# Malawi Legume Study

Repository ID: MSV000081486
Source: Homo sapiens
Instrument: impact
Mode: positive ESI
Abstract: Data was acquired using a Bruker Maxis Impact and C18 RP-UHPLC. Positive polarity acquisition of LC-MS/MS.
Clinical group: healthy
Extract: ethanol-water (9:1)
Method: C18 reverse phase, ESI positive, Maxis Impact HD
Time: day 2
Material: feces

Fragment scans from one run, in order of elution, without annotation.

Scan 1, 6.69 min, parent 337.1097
135.1128:100 273.0148:92 295.9841:80 335.4068:80 219.1410:75 242.9097:75 168.8653:72 170.0330:67 335.3040:67 207.9657:65 146.0530:57 194.0488:57 208.9922:55 335.3472:47 86.0948:45 154.9669:45 219.1233:45 114.0870:40

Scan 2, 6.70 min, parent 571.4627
371.2284:100 571.4549:43 182.0226:38 133.0841:33 177.1038:33 568.5637:24 155.0999:22 175.0997:21 533.3435:20 553.4276:20 168.1054:19 232.1272:19 293.1394:19 569.5692:18 89.0464:18 115.0753:18 136.9147:18 162.1144:18 201.0040:18 221.1418:18 429.5035:18 503.0045:18 520.2391:18 528.3527:18 89.0577:17 449.1606:17 164.0042:16 300.1299:16

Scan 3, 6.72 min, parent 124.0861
124.0860:100 115.9615:7

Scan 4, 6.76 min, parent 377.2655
377.2643:100 195.1211:11 375.2612:6 116.0015:3 375.2311:3 375.2912:3 134.0844:2 155.0046:2 85.1031:2 89.0580:2 293.9727:2 338.2199:2 343.2160:2 99.1169:2 132.0017:2 133.0844:2 151.0983:2 119.0209:2 175.1019:2 184.2056:2 265.2473:2 299.9775:2 290.2205:1 80.9449:1 336.0845:1 337.1715:1

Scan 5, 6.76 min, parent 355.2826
355.2794:100 263.2376:26 245.2256:17 331.3015:15 264.2427:8 337.2867:7 95.0851:6 81.0672:5 189.1676:5 149.1265:5 338.2872:4 275.1303:4 134.0990:4 286.0970:4 113.0978:4 167.1321:4 245.1912:4 137.1188:3 155.1418:3 263.1876:3 95.0161:3 121.0973:3 141.0781:3 323.2945:3 338.2538:3 97.0665:3 113.0207:3 227.0172:3

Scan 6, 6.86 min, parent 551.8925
115.0744:100 215.1479:100 119.0844:97 221.1223:97 158.1422:83 231.1549:80 133.0831:77 177.1105:74 359.9674:74 135.0714:71 449.3019:71 185.0737:66 185.9857:66 242.1497:66 370.3484:66 509.3893:66 233.0654:63 395.1587:63 323.1974:57 427.8801:57 534.2063:57 215.1194:54 244.1679:54 349.2552:54 447.2013:54 455.1438:54 280.8746:51 365.8627:51

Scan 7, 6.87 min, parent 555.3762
555.3834:100 369.3325:57 162.0826:54 235.7908:48 444.2458:42 401.2069:41 116.0719:40 135.0896:35 166.0598:33 224.9336:33 292.2206:33 208.0596:32 465.5479:31 302.0231:30 443.1813:30 506.2617:30 520.3162:28 184.0786:27 447.2951:27 534.7058:27 552.4067:27 177.1676:26 406.2611:25 535.3322:25 80.9486:23 242.2755:23 324.1980:23 336.0706:23

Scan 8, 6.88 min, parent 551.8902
186.1246:100 543.3851:59 184.0756:52 321.9741:49 491.2693:48 369.3439:46 125.0661:45 233.1802:45 239.1855:45 543.8869:45 273.1841:43 117.0881:39 157.1002:39 176.1410:38 110.1021:36 486.9616:36 194.9973:35 236.9951:32 284.1253:32 430.2825:32 355.0123:30 471.3065:30 338.9742:29 405.3020:29 121.0603:28 246.0816:28 283.1841:28 448.0528:28

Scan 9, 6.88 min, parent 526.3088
184.0726:100 524.3627:45 341.3120:43 185.0778:22 342.2826:14 106.0465:14 173.0229:14 104.1084:14 421.2769:12 88.0389:11 352.2848:10 467.9629:10 488.2707:10 86.0843:9 422.2704:9 133.0857:8 523.2803:8 123.0243:8 236.9831:8 337.1063:8 483.2433:8 506.3539:8 524.2762:8 303.2281:7 316.3010:7 341.0941:7 419.1692:7 361.2805:7

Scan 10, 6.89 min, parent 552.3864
549.3125:100 543.3811:82 407.2479:75 550.6370:75 537.3528:73 520.7023:70 193.1147:66 359.1372:66 473.0949:66 549.3600:64 515.4958:61 202.9898:59 236.9198:59 159.1159:57 209.1347:57 271.1445:57 511.7069:57 505.3798:55 550.3987:55 81.0304:52 296.2950:52 299.2780:52 111.1163:50 292.9569:50 100.0755:48 309.9391:48 348.2589:48 466.2175:43

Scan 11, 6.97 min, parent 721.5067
721.5056:100 184.0744:17 657.0291:13 677.7456:11 389.0540:10 519.2597:10 140.9910:10 338.1097:10 146.0761:10 185.0823:10 515.8933:10 194.9998:9 393.2130:8 700.4202:8 337.1553:8 689.8845:8 240.9154:7 517.2875:7 534.5323:7 655.9054:7 691.7103:7 719.5173:7 580.5783:6 629.4323:6 578.5198:6 375.8236:5 718.4202:5 719.4697:5

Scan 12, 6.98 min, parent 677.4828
677.4762:100 537.4804:13 403.2291:10 363.0165:10 577.8262:10 561.0903:10 428.2362:10 188.1023:9 537.5322:9 157.0856:9 532.3202:9 538.5150:9 321.1763:8 169.0015:7 227.1240:7 483.3481:7 540.5110:7 89.0533:6 133.0857:6 539.5573:6 648.4341:6 538.4729:6 90.0603:6 130.0835:6 254.1465:5 128.9544:5 184.0736:5 585.4019:5
